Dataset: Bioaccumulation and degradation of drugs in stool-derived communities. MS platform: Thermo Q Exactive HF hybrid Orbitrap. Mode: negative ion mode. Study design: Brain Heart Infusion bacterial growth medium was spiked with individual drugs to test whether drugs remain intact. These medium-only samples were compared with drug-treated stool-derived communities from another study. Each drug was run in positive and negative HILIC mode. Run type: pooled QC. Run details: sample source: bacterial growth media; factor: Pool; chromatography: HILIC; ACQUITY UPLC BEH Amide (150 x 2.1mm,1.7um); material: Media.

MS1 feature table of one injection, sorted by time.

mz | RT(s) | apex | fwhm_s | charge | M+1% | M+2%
406.118 | 137 | 1.1e6 | 1 | - | - | -
184.072 | 137 | 8.2e5 | 3 | - | - | -
344.135 | 137 | 5.9e5 | 2 | - | - | -
379.162 | 137 | 5.4e5 | 1 | - | - | -
238.004 | 137 | 4.8e5 | 2 | - | - | -
551.320 | 137 | 4.8e5 | 4 | 1 | 28 | -
210.077 | 137 | 3.8e5 | 2 | - | - | -
120.927 | 137 | 3.4e5 | 3 | - | - | -
208.114 | 137 | 3.4e5 | 2 | - | - | -
196.072 | 137 | 3.2e5 | 3 | - | - | -
360.977 | 137 | 3.0e5 | 2 | - | - | -
456.238 | 137 | 3.0e5 | 1 | - | - | -
116.050 | 137 | 2.4e5 | 2 | - | - | -
249.088 | 137 | 2.3e5 | 2 | - | - | -
164.663 | 137 | 2.2e5 | 2 | - | - | -
369.105 | 137 | 1.7e5 | 7 | - | - | -
444.938 | 137 | 1.5e5 | 2 | - | - | -
371.005 | 138 | 1.4e6 | 2 | 1 | 16 | 12
417.226 | 138 | 1.2e6 | 2 | 1 | 21 | -
467.191 | 138 | 9.7e5 | 2 | 1 | 24 | -
118.930 | 138 | 9.4e5 | 4 | - | - | -
316.140 | 138 | 6.9e5 | 2 | - | - | -
165.068 | 138 | 4.2e5 | 2 | - | - | -
241.038 | 138 | 3.6e5 | 2 | - | - | -
490.079 | 138 | 3.2e5 | 2 | - | - | -
238.131 | 138 | 2.8e5 | 2 | - | - | -
405.927 | 138 | 2.2e5 | 2 | - | - | -
543.190 | 138 | 1.8e5 | 2 | - | - | -
292.075 | 138 | 1.7e5 | 2 | - | - | -
62.008 | 138 | 1.6e5 | 2 | - | - | -
62.009 | 138 | 1.4e5 | 2 | - | - | -
325.000 | 138 | 1.3e5 | 2 | - | - | -
331.995 | 138 | 1.4e6 | 2 | 1 | 13 | 17
415.956 | 138 | 1.2e6 | 2 | 1 | 17 | 27
291.146 | 138 | 1.1e6 | 3 | 1 | 21 | -
499.917 | 138 | 5.2e5 | 2 | - | - | -
242.078 | 138 | 4.6e5 | 3 | - | - | -
454.967 | 138 | 3.8e5 | 2 | - | - | -
583.879 | 138 | 3.5e5 | 2 | - | - | -
288.084 | 138 | 3.0e5 | 3 | - | - | -
303.167 | 138 | 2.7e5 | 3 | - | - | -
342.178 | 138 | 2.0e5 | 2 | - | - | -
233.154 | 138 | 1.8e5 | 51 | - | - | -
397.246 | 138 | 5.0e5 | 5 | - | - | -
431.230 | 138 | 3.9e5 | 3 | 1 | 25 | -
337.152 | 138 | 3.9e5 | 2 | - | - | -
257.162 | 138 | 3.2e5 | 3 | - | - | -
333.122 | 138 | 2.3e5 | 2 | - | - | -
667.840 | 138 | 2.2e5 | 2 | - | - | -
372.812 | 138 | 2.2e5 | 4 | - | - | -
211.062 | 138 | 2.1e5 | 2 | - | - | -
257.068 | 138 | 1.9e5 | 2 | - | - | -
245.093 | 138 | 1.5e5 | 2 | - | - | -
363.179 | 139 | 1.1e6 | 2 | - | - | -
291.099 | 139 | 8.0e5 | 2 | 1 | 15 | -
409.184 | 139 | 5.9e5 | 2 | 1 | 14 | -
634.727 | 139 | 2.7e5 | 2 | - | - | -
410.170 | 139 | 2.3e5 | 4 | - | - | -
214.919 | 139 | 2.2e5 | 3 | - | - | -
153.032 | 139 | 1.8e5 | 2 | - | - | -
282.156 | 139 | 1.7e5 | 2 | - | - | -
384.154 | 139 | 1.5e5 | 5 | - | - | -
718.688 | 139 | 1.4e5 | 2 | - | - | -
800.652 | 139 | 1.3e5 | 2 | - | - | -
464.805 | 139 | 1.2e6 | 3 | - | - | -
548.767 | 139 | 8.0e5 | 3 | 1 | 9 | 50
299.138 | 139 | 7.1e5 | 2 | - | - | -
247.112 | 139 | 5.1e5 | 3 | - | - | -
466.803 | 139 | 5.0e5 | 3 | - | - | -
632.728 | 139 | 4.9e5 | 3 | - | - | -
381.972 | 139 | 4.8e5 | 2 | - | - | -
425.204 | 139 | 4.4e5 | 3 | 1 | 25 | -
298.010 | 139 | 4.2e5 | 2 | - | - | -
465.933 | 139 | 3.0e5 | 2 | - | - | -
716.690 | 139 | 2.2e5 | 2 | - | - | -
375.060 | 139 | 1.2e5 | 2 | - | - | -
261.124 | 140 | 1.2e6 | 3 | 1 | 12 | -
200.067 | 140 | 4.0e5 | 3 | - | - | -
224.115 | 140 | 3.5e5 | 2 | - | - | -
170.056 | 140 | 3.3e5 | 3 | - | - | -
549.894 | 140 | 2.7e5 | 2 | - | - | -
439.220 | 140 | 1.9e5 | 3 | - | - | -
131.084 | 140 | 1.7e5 | 2 | - | - | -
176.092 | 140 | 1.6e5 | 3 | - | - | -
197.066 | 140 | 6.8e5 | 5 | 1 | 8 | -
243.062 | 140 | 5.5e5 | 3 | - | - | -
429.218 | 140 | 3.5e5 | 3 | - | - | -
370.815 | 140 | 2.6e5 | 4 | - | - | -
468.148 | 140 | 2.1e5 | 3 | - | - | -
288.851 | 140 | 2.1e5 | 4 | - | - | -
211.082 | 140 | 1.5e5 | 3 | - | - | -
538.738 | 140 | 1.5e5 | 3 | - | - | -
540.735 | 140 | 1.3e5 | 3 | - | - | -
318.158 | 141 | 1.2e6 | 2 | - | - | -
293.151 | 141 | 6.0e5 | 4 | 1 | 18 | -
310.151 | 141 | 6.0e5 | 2 | - | - | -
332.165 | 141 | 3.9e5 | 3 | - | - | -
364.163 | 141 | 3.6e5 | 2 | - | - | -
196.946 | 141 | 2.7e5 | 4 | - | - | -
454.777 | 141 | 1.7e5 | 3 | - | - | -
311.102 | 141 | 9.2e5 | 3 | 1 | 11 | 7
333.178 | 141 | 3.8e5 | 2 | - | - | -
287.173 | 141 | 3.8e5 | 2 | - | - | -
237.099 | 141 | 2.7e5 | 2 | - | - | -
395.063 | 141 | 1.5e5 | 2 | - | - | -
344.219 | 142 | 1.3e6 | 5 | 1 | 17 | -
61.987 | 142 | 4.9e5 | 2 | - | - | -
357.215 | 142 | 4.4e5 | 3 | 1 | 27 | -
143.034 | 142 | 4.3e5 | 3 | - | - | -
185.045 | 142 | 4.0e5 | 2 | - | - | -
210.125 | 142 | 3.4e5 | 2 | - | - | -
94.994 | 142 | 2.1e5 | 9 | - | - | -
455.288 | 142 | 2.0e5 | 2 | - | - | -
228.137 | 142 | 2.0e5 | 3 | - | - | -
263.117 | 142 | 1.9e5 | 2 | - | - | -
421.222 | 142 | 1.3e5 | 2 | - | - | -
260.071 | 142 | 1.2e5 | 3 | - | - | -
527.247 | 142 | 1.1e6 | 2 | 1 | 25 | -
360.131 | 142 | 7.0e5 | 2 | - | - | -
336.170 | 142 | 6.4e5 | 2 | - | - | -
229.083 | 142 | 6.4e5 | 2 | - | - | -
210.088 | 142 | 5.8e5 | 2 | - | - | -
364.188 | 142 | 5.1e5 | 3 | 1 | 13 | -
348.160 | 142 | 4.7e5 | 3 | 1 | 15 | -
406.105 | 142 | 4.6e5 | 2 | 1 | 20 | -
265.989 | 142 | 4.6e5 | 2 | - | - | -
491.194 | 142 | 4.2e5 | 2 | 1 | 21 | -
401.241 | 142 | 4.2e5 | 2 | - | - | -
360.099 | 142 | 3.9e5 | 2 | - | - | -
334.177 | 142 | 3.7e5 | 2 | - | - | -
480.257 | 142 | 3.6e5 | 2 | 1 | 22 | -
362.176 | 142 | 3.2e5 | 2 | - | - | -
229.050 | 142 | 3.0e5 | 1 | - | - | -
361.106 | 142 | 2.7e5 | 3 | - | - | -
194.012 | 142 | 2.5e5 | 2 | - | - | -
231.992 | 142 | 2.5e5 | 2 | - | - | -
338.167 | 142 | 2.5e5 | 2 | - | - | -
399.189 | 142 | 2.2e5 | 2 | - | - | -
454.267 | 142 | 2.1e5 | 2 | - | - | -
385.246 | 142 | 1.9e5 | 2 | - | - | -
346.162 | 142 | 1.8e5 | 2 | - | - | -
461.241 | 142 | 1.7e5 | 2 | - | - | -
424.122 | 142 | 1.7e5 | 2 | - | - | -
94.980 | 142 | 1.5e5 | 3 | - | - | -
267.986 | 142 | 1.5e5 | 2 | - | - | -
172.957 | 142 | 1.5e5 | 2 | - | - | -
528.341 | 142 | 1.4e5 | 2 | - | - | -
274.022 | 142 | 1.4e5 | 2 | - | - | -
140.985 | 142 | 1.3e5 | 3 | - | - | -
409.166 | 142 | 1.3e5 | 2 | - | - | -
180.899 | 142 | 1.3e5 | 2 | - | - | -
289.141 | 142 | 1.2e5 | 2 | - | - | -
687.421 | 142 | 1.2e5 | 3 | - | - | -
266.088 | 143 | 8.7e5 | 2 | - | - | -
256.059 | 143 | 7.9e5 | 2 | - | - | -
254.067 | 143 | 6.8e5 | 2 | 1 | 20 | -
71.013 | 143 | 5.8e5 | 3 | - | - | -
189.040 | 143 | 5.3e5 | 2 | - | - | -
366.046 | 143 | 5.0e5 | 2 | - | - | -
201.088 | 143 | 4.6e5 | 2 | - | - | -
377.194 | 143 | 4.0e5 | 2 | - | - | -
448.231 | 143 | 3.9e5 | 2 | - | - | -
350.172 | 143 | 3.7e5 | 2 | - | - | -
275.089 | 143 | 3.6e5 | 3 | - | - | -
356.138 | 143 | 3.4e5 | 2 | - | - | -
172.061 | 143 | 3.4e5 | 2 | - | - | -
537.305 | 143 | 3.3e5 | 2 | - | - | -
220.082 | 143 | 3.2e5 | 2 | - | - | -
284.071 | 143 | 3.1e5 | 2 | - | - | -
317.021 | 143 | 3.0e5 | 2 | - | - | -
272.125 | 143 | 2.7e5 | 3 | - | - | -
352.165 | 143 | 2.7e5 | 2 | - | - | -
242.052 | 143 | 2.6e5 | 3 | - | - | -
501.305 | 143 | 2.5e5 | 2 | - | - | -
258.056 | 143 | 2.4e5 | 2 | - | - | -
128.071 | 143 | 2.4e5 | 3 | - | - | -
240.099 | 143 | 2.3e5 | 2 | - | - | -
298.177 | 143 | 2.3e5 | 5 | - | - | -
235.072 | 143 | 2.2e5 | 2 | - | - | -
389.183 | 143 | 2.2e5 | 2 | - | - | -
286.141 | 143 | 1.9e5 | 3 | - | - | -
492.257 | 143 | 1.7e5 | 2 | - | - | -
615.315 | 143 | 1.7e5 | 2 | - | - | -
245.096 | 143 | 1.5e5 | 3 | - | - | -
206.057 | 143 | 1.5e5 | 3 | - | - | -
500.225 | 143 | 1.4e5 | 2 | - | - | -
224.023 | 143 | 1.4e5 | 2 | - | - | -
354.162 | 143 | 1.4e5 | 2 | - | - | -
414.186 | 143 | 1.3e5 | 3 | - | - | -
413.241 | 143 | 1.3e5 | 2 | - | - | -
284.125 | 143 | 1.3e6 | 2 | 1 | 12 | -
551.284 | 143 | 7.9e5 | 2 | 1 | 23 | -
296.099 | 143 | 7.5e5 | 3 | - | - | -
545.283 | 143 | 5.9e5 | 3 | 1 | 28 | -
364.128 | 143 | 5.7e5 | 4 | 1 | 23 | 32
354.126 | 143 | 4.1e5 | 2 | - | - | -
453.236 | 143 | 3.5e5 | 2 | - | - | -
324.193 | 143 | 2.7e5 | 3 | - | - | -
371.230 | 143 | 2.5e5 | 3 | - | - | -
395.167 | 143 | 2.4e5 | 2 | - | - | -
